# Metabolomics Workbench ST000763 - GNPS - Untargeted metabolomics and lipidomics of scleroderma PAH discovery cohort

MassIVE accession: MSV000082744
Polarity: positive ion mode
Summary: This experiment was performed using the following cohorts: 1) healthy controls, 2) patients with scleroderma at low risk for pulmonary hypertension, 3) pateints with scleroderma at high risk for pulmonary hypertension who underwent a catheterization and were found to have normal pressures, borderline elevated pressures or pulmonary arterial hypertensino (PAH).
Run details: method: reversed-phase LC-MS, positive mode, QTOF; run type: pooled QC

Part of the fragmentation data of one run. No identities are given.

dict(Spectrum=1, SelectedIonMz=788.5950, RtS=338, peakList=[(730.5396,10000),(788.5940,3645),(184.0737,1536)])

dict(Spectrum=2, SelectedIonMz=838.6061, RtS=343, peakList=[(780.5560,10000),(838.6074,2559),(184.0728,1078)])

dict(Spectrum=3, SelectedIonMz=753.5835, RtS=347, peakList=[(753.5790,10000),(184.0723,3833),(725.5584,2791),(726.5648,2732),(703.5809,1953),(704.5746,1785),(744.4626,692),(666.5002,522),(543.4937,492),(542.5024,471),(667.4752,434),(619.4677,423),(666.4752,411),(185.0767,296),(743.4658,223),(667.4985,211),(524.3085,187),(620.4861,169)])

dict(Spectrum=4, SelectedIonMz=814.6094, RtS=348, peakList=[(756.5554,10000),(814.6025,2324),(184.0736,1279)])

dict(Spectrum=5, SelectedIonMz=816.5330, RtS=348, peakList=[(758.5593,10000),(184.0733,1820),(757.5533,1281),(518.2678,1074),(756.4926,640),(185.0785,495),(757.5754,485),(697.4326,369)])

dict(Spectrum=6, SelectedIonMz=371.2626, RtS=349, peakList=[(371.2659,10000),(362.2603,3352),(162.9476,2512),(264.2706,1671),(239.1456,577),(222.0111,446),(129.0558,395),(118.9222,359),(136.9328,359),(101.0669,227),(184.0726,219),(71.0867,218),(93.0667,187),(354.3662,182),(294.1997,166),(222.0229,144),(111.0476,136),(77.0391,113)])

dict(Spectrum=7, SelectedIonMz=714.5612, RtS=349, peakList=[(703.5744,10000),(573.4890,3440),(666.4838,2996),(184.0733,2903),(542.4933,1515),(704.5820,350)])

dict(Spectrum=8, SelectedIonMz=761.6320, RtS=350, peakList=[(703.5760,10000),(184.0740,2457),(761.6213,1954)])

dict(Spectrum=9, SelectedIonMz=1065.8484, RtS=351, peakList=[(703.5716,10000),(725.5552,5815),(1065.8453,4988),(184.0723,1392),(666.4800,1012),(542.4922,316)])

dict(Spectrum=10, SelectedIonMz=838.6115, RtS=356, peakList=[(780.5543,10000),(653.5484,4473),(184.0735,1305)])

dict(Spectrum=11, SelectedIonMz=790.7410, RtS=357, peakList=[(369.3520,10000),(404.3891,3588),(184.0722,2397),(731.4618,1218),(607.4709,1072),(751.5700,571),(605.5463,480),(752.5720,441),(627.5361,390),(628.5413,352),(703.5765,322)])

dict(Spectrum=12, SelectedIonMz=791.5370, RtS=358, peakList=[(369.3522,10000),(370.3565,9736),(778.5364,8248),(184.0734,6525),(405.3943,4585),(404.3907,4056),(732.4709,3156),(608.4729,3093),(595.4698,1322),(621.4855,1226),(745.4768,1163),(719.4663,1097),(733.5560,896),(751.5845,832),(185.0760,794),(783.5678,744),(650.5307,717),(146.9815,658)])

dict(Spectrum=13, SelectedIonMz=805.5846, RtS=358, peakList=[(746.4819,10000),(622.4889,7879),(184.0732,2642),(600.5064,1526),(621.4828,1322),(745.4802,902),(146.9816,695),(706.5376,400)])

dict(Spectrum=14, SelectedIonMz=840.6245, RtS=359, peakList=[(782.5700,10000),(840.6174,2671),(184.0734,1129)])

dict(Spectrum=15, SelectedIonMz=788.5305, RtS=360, peakList=[(730.5919,10000),(603.5333,5452),(184.0722,3749),(647.5012,1406),(729.5886,577),(599.5012,546),(605.5121,504),(729.5026,352),(185.0780,325)])

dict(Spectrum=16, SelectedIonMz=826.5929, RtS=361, peakList=[(826.5930,10000),(768.5531,2510),(184.0730,1020),(627.5334,795),(767.4526,174),(782.5571,137),(808.5832,127),(436.3476,117),(641.5510,114),(643.4707,101),(751.5734,78)])

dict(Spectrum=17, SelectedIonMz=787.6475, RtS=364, peakList=[(184.0724,10000),(729.5920,8665),(727.5742,1693),(185.0759,1159),(186.0773,497),(728.4761,395),(602.5148,385),(659.4349,376)])

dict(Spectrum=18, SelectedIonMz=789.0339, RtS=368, peakList=[(789.0382,10000),(550.3395,1115),(478.3268,1074),(603.5315,751),(660.9255,521),(476.3168,465),(551.3253,428),(184.0749,273),(477.3034,266),(730.5809,219),(711.4464,216),(624.9269,203),(479.3482,178),(447.1525,172),(184.0644,165),(477.3186,133),(770.5165,113),(713.2772,108)])

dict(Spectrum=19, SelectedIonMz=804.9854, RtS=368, peakList=[(621.4801,10000),(184.0742,7594),(745.4768,7058),(784.5675,4703),(717.5917,4116),(783.5693,4058),(599.5063,2837),(782.5721,2580),(784.5996,1126),(185.0738,944),(786.5998,928),(746.4774,904),(717.6171,865),(785.6118,851),(785.5642,696),(780.5471,616),(721.4614,593),(550.3206,518)])

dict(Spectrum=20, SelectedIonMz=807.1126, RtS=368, peakList=[(184.0726,10000),(185.0760,680),(124.9996,579)])

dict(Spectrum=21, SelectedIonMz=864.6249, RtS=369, peakList=[(806.5687,10000),(864.6185,2705),(184.0728,1055)])

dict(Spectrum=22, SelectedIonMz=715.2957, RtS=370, peakList=[(184.0743,10000),(574.4927,8597),(574.4747,7660),(573.4820,5621),(600.5004,2556),(185.0736,1951),(370.3567,1506),(124.9963,583)])

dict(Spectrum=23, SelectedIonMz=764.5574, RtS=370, peakList=[(623.5035,10000),(579.5357,2407),(184.0737,559)])

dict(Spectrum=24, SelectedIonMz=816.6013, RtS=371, peakList=[(758.5702,10000),(816.6002,4890),(184.0735,1780),(782.5698,529),(783.5696,312)])

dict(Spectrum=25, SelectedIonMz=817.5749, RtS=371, peakList=[(759.5710,10000),(184.0732,1542),(758.5711,1481)])

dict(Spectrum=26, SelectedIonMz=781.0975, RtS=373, peakList=[(721.4779,10000),(184.0732,8794),(758.5669,8537),(597.4843,7712),(760.5720,6878),(722.4813,6279),(759.5681,5629),(598.4855,4837),(761.5811,4046),(575.5035,2352),(146.9815,1757),(576.5051,1576),(762.5745,1083),(185.0763,1079),(745.4714,686),(621.4786,627),(465.2345,478),(478.3185,476)])

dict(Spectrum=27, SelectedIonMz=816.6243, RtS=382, peakList=[(758.5688,10000),(184.0729,1818),(675.5339,646),(631.5640,413),(781.5618,378)])

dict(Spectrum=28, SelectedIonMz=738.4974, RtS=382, peakList=[(695.4653,10000),(597.4855,8100),(721.5147,3002),(721.5487,3002),(679.4567,2550),(164.0060,1700),(597.5306,1367),(575.5253,1342),(120.9683,1306),(351.2581,1048),(575.4982,1006),(361.2651,797),(184.0724,758),(597.5464,683)])

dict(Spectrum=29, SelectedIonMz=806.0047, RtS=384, peakList=[(785.5870,10000),(184.0730,8540),(784.5873,6011),(786.5898,4102),(747.4918,3052),(623.5062,2117),(747.5615,657),(804.0062,511),(185.0769,509),(622.4856,508),(601.5226,490),(758.5717,398),(747.5815,392),(760.5732,391),(781.5631,320),(746.4804,318)])

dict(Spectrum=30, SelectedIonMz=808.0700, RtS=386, peakList=[(184.0735,10000),(806.5683,444),(624.5060,386),(784.5851,385),(748.4938,373),(785.5872,344),(805.9998,334)])

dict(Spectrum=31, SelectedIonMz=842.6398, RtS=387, peakList=[(784.5852,10000),(842.6376,2174),(184.0732,1160)])

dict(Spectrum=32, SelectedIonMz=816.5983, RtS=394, peakList=[(816.5887,10000),(184.0730,1675),(758.5668,1598),(631.5637,277),(756.5504,82),(550.3286,66),(757.5128,63)])

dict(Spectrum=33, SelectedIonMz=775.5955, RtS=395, peakList=[(386.2777,10000),(385.2742,8435),(634.5280,5275),(184.0729,5128),(390.2772,5128),(391.2802,4256),(185.0760,1927),(186.0771,1390),(757.5350,747),(509.2849,722),(508.2820,503),(773.0997,344),(633.5257,325)])

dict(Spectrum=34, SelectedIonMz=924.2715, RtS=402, peakList=[(924.2711,10000),(355.0672,2896),(371.1015,2515),(429.0885,2125),(445.1200,1449),(889.2455,994),(281.0481,801),(341.0182,793),(297.0872,584),(223.0666,431),(267.0011,425),(221.0750,370),(503.1108,266),(889.1951,219),(836.6048,196),(837.6196,147),(429.1200,117),(519.1270,116)])

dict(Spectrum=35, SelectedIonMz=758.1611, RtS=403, peakList=[(184.0727,10000),(185.0753,305)])

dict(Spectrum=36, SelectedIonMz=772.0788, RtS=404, peakList=[(184.0726,10000),(760.5834,8497),(761.5869,7565),(772.0737,3007),(723.4941,1108),(185.0762,1083),(724.4980,1079),(599.4998,815),(600.5038,735),(504.3426,398)])

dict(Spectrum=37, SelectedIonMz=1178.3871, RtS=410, peakList=[(786.6042,10000),(810.6099,5664),(760.5779,4109),(1178.3837,3962),(808.5865,3062),(761.5809,2258),(787.5810,1450),(787.6104,1354),(811.5994,1324),(782.5502,1301),(760.5989,1140),(184.0745,1052),(783.5595,868),(809.5731,735),(809.5957,735),(788.6112,580),(809.5509,441)])

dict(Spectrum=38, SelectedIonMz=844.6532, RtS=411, peakList=[(786.6014,10000),(844.6419,3242),(184.0740,1294)])

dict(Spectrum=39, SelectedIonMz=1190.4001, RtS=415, peakList=[(808.5801,10000),(786.5981,8008),(787.6035,1024),(184.0730,646),(749.5063,610),(809.5822,609),(810.5976,397)])

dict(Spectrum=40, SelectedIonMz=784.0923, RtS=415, peakList=[(184.0730,10000),(185.0748,592)])

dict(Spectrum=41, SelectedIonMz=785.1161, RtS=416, peakList=[(184.0729,10000),(782.5668,1233),(783.5666,1132),(760.5845,973),(185.0766,655),(761.5852,629),(603.5372,412),(124.9999,356),(604.5483,307)])

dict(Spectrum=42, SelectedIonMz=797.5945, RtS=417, peakList=[(184.0732,10000),(786.5974,5252),(185.0757,1089),(749.5082,755),(625.5164,494),(656.5568,494)])

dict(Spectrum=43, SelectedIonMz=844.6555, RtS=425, peakList=[(786.6006,10000),(184.0725,2215)])

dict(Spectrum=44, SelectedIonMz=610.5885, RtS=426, peakList=[(610.5875,10000),(59.0630,2185),(575.4910,1354),(339.2813,381),(534.5267,327),(313.2636,241),(311.2594,237),(312.2596,209),(337.2740,192),(593.4988,187),(369.3498,178),(593.5348,164),(338.2862,159),(264.2435,125),(264.2702,109),(282.2787,73)])

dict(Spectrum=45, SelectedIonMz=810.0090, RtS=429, peakList=[(184.0726,10000),(807.6362,1863),(785.6551,1167),(626.5230,1076),(750.5754,807),(750.5432,757),(750.5096,697),(783.6133,478),(748.5560,476),(625.5080,444),(784.5777,431),(604.5233,411),(626.5780,411),(125.0016,303),(785.6300,300)])

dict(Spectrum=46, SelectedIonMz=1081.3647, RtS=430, peakList=[(1081.3700,10000),(779.1136,1578),(778.6181,1166),(779.6321,842),(812.6199,734),(100.1124,446),(779.0849,386),(812.6002,269),(805.6000,267),(779.6021,263),(775.5640,210),(83.0867,201),(807.6464,161),(184.0770,153),(1021.1668,120),(834.6075,109),(101.1067,57)])

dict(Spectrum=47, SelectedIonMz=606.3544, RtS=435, peakList=[(279.1149,10000),(280.1183,8481),(336.1812,8392),(335.1776,6563),(272.2097,4484),(223.0519,3946),(550.2557,3301),(271.2058,2601),(494.1940,2011),(224.0552,1968),(215.1430,1606),(297.1259,1536),(298.1292,1328),(216.1467,1320),(343.0841,1313),(241.0622,1167),(344.0903,1045),(244.1781,774)])

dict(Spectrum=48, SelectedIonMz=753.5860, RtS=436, peakList=[(362.2771,10000),(361.2737,9423),(392.2925,6934),(612.5425,6654),(393.2957,6233),(735.5533,1080),(485.2851,1064),(484.2785,682),(295.3184,518),(307.2986,485),(203.1793,482),(308.3042,447),(611.5383,419),(269.2252,410),(294.3157,375),(270.2282,321),(751.1454,317),(467.3291,310)])

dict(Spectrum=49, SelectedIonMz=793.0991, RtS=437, peakList=[(793.0919,10000),(788.6088,2452),(184.0730,2072),(185.0739,886),(579.5305,869),(186.0775,831),(657.9827,562),(772.6127,376),(580.5323,326),(733.5986,314),(602.5837,285),(734.5068,262),(492.3377,229),(654.2903,198),(651.5782,197),(775.6108,162),(492.3592,143),(587.5263,141)])

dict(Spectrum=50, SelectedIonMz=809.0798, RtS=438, peakList=[(749.5665,10000),(625.5687,8134),(184.0735,5625),(788.6193,4349),(789.6222,2032),(762.5996,2013),(748.5571,1597),(784.5833,1591),(624.5678,1553),(750.5691,1233),(505.3474,1083),(605.5546,896),(627.5241,886),(751.5258,881),(749.4908,880),(627.5457,859),(789.6454,828),(788.6463,797)])

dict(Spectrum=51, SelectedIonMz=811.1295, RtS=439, peakList=[(184.0728,10000),(788.6143,1851),(811.1218,1417),(751.5240,1416),(627.5300,1081),(774.5807,535),(793.6567,470),(752.5266,424),(605.5474,387),(628.5350,301)])

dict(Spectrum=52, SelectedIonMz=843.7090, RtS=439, peakList=[(785.6513,10000),(184.0723,1853),(785.5789,388)])

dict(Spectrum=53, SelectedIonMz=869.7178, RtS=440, peakList=[(811.6661,10000),(184.0729,1462),(869.7180,1355)])

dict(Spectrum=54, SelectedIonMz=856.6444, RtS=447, peakList=[(856.6439,10000),(798.6340,1871),(184.0740,1146),(796.6411,262),(797.5175,83),(673.5214,57)])

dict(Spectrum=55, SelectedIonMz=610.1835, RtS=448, peakList=[(610.1838,10000),(355.0692,4360),(575.5032,3989),(339.2895,2181),(311.2570,1992),(281.0526,825),(221.0830,772),(266.9983,754),(593.5092,462),(400.9860,451),(313.2738,392),(337.2736,345),(415.0346,242),(371.0985,188),(326.9655,173),(577.1285,159),(489.0546,149),(147.0656,146)])

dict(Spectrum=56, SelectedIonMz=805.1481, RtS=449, peakList=[(795.6327,10000),(184.0721,9656),(788.6140,7002),(773.6523,6384),(799.6713,4385),(736.5685,2643),(762.5621,1718),(796.6374,1382),(747.5987,1172),(787.6118,1145),(774.6605,994),(789.6254,831),(612.5599,808),(638.5760,799),(797.6470,778),(796.0958,777),(786.6080,658),(572.5717,586)])

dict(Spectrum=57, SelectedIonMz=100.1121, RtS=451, peakList=[(55.0579,10000),(83.0881,7891),(100.1143,6953),(53.0417,453)])

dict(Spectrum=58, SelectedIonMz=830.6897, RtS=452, peakList=[(830.6772,10000),(184.0727,1344),(772.6167,759),(185.0759,174),(668.6269,115),(647.5010,113),(771.4838,109),(812.6652,74),(663.4608,56),(774.5380,55),(361.2675,54)])

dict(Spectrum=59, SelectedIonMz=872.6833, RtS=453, peakList=[(814.6325,10000),(184.0725,1448)])

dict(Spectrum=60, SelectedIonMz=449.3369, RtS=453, peakList=[(419.3112,10000),(449.3412,3650),(59.0635,2178),(410.3072,1758),(162.9465,942),(262.2484,850),(419.8091,668),(419.8261,637),(222.0226,605),(350.3432,527)])

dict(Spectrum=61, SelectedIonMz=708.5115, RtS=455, peakList=[(708.5113,10000),(663.4531,6553),(607.3863,3821),(551.3267,2108),(495.2677,1427),(439.2035,296),(667.2269,289)])

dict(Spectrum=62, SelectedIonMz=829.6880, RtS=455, peakList=[(829.6833,10000),(667.6424,3921),(649.6309,1555),(184.0727,1331),(666.6404,523),(811.6823,336),(631.6180,229),(648.6289,201),(821.6538,195),(771.6148,171),(822.6552,129)])

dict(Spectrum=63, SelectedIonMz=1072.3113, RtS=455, peakList=[(1072.3081,10000),(371.1013,1475),(355.0696,1420),(1037.2722,1333),(445.1188,978),(429.0886,967),(503.1085,472),(281.0514,387),(341.0176,349),(519.1329,200),(577.1233,165),(297.0820,123),(221.0843,104),(266.9987,99),(223.0643,83),(415.0355,64),(799.1803,62),(369.1237,61)])

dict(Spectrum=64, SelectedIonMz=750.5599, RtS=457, peakList=[(750.5545,10000),(184.0739,2348),(88.1127,1213),(185.0738,415),(707.4986,279),(663.4415,180),(579.5408,154),(607.3992,144),(663.4670,135),(124.9991,131),(132.1355,121),(626.5824,117),(609.5447,115),(607.3828,115),(387.2840,115),(186.0953,96),(186.0693,92)])

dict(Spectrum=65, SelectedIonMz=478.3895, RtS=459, peakList=[(88.1129,10000),(478.3945,8369),(88.0763,2086),(418.3311,1212),(426.3179,612)])

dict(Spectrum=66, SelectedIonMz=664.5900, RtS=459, peakList=[(664.5874,10000),(565.5659,8740),(646.6107,2178),(608.3939,2137),(496.2718,1228),(629.5424,1110),(552.3369,1028),(628.6108,802),(282.2828,666),(629.5186,580),(327.3331,552),(310.3120,551),(551.3162,509),(299.3029,464),(440.2034,454),(616.6020,435),(439.1994,367),(264.2700,335)])

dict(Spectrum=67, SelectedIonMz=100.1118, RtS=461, peakList=[(55.0574,10000),(100.1137,8271),(83.0872,7969),(53.0419,428)])

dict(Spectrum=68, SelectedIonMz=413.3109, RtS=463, peakList=[(413.3132,10000),(404.3065,2188),(162.9464,902),(264.2663,654),(301.1377,593),(222.0170,558),(184.0712,309),(100.1132,260),(118.9200,107),(67.0555,80)])

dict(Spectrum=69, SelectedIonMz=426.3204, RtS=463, peakList=[(426.3180,10000),(417.3140,1412),(162.9461,1256),(264.2680,828),(222.0192,421),(307.2043,139),(100.1141,133),(184.0727,127),(285.1919,120),(396.7943,117),(411.3231,112),(387.7771,94),(396.8163,79),(374.3823,69),(86.0999,66),(417.3530,65),(404.3206,64),(118.9224,51)])

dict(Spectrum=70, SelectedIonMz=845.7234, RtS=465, peakList=[(787.6680,10000),(845.7197,2167),(184.0731,1705)])

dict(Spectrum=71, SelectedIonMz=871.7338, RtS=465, peakList=[(813.6834,10000),(871.7355,1786),(184.0732,1477)])

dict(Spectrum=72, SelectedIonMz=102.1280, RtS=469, peakList=[(102.1292,10000),(60.0479,6577),(58.0681,1799),(60.0841,1631),(74.0986,1085),(72.0832,451)])

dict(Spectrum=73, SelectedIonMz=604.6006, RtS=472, peakList=[(604.5953,10000),(264.2666,1307),(195.1237,1052),(236.2352,417),(282.2787,254),(586.5859,219),(391.3389,179),(252.2689,134),(89.0592,131),(254.2496,114),(250.2596,89),(133.0885,76),(177.1123,62),(151.0969,57)])

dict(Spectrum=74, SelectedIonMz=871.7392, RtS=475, peakList=[(813.6850,10000),(871.7373,2212),(184.0725,1295)])
